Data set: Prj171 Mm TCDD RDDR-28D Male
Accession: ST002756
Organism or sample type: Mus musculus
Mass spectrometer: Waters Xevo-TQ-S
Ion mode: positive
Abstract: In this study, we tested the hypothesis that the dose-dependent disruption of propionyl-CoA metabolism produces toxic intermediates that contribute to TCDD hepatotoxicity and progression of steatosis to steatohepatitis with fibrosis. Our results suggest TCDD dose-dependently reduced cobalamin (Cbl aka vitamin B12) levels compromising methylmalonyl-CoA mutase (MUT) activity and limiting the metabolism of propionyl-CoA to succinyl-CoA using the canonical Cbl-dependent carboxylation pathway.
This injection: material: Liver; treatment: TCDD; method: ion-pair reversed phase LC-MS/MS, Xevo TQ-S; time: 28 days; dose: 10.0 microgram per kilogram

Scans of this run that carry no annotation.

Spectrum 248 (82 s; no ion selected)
150.1000: 100
156.1000: 9
194.0000: 86
208.0000: 3

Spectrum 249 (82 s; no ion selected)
150.1000: 100
156.1000: 8
194.0000: 48
208.0000: 2

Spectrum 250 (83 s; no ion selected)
150.1000: 100
156.1000: 5
194.0000: 15

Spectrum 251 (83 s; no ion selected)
150.1000: 100
156.1000: 4
194.0000: 15

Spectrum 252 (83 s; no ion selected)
150.1000: 100
156.1000: 4
194.0000: 9

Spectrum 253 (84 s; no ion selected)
150.1000: 100
156.1000: 2
194.0000: 4

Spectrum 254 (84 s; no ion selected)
150.1000: 100
156.1000: 4
194.0000: 2

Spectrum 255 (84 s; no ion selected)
150.1000: 100
156.1000: 4
194.0000: 2

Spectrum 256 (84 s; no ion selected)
150.1000: 100
156.1000: 4

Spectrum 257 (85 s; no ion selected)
150.1000: 100
156.1000: 4

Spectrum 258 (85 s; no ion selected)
150.1000: 100
156.1000: 6

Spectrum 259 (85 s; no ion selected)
150.1000: 100
156.1000: 6
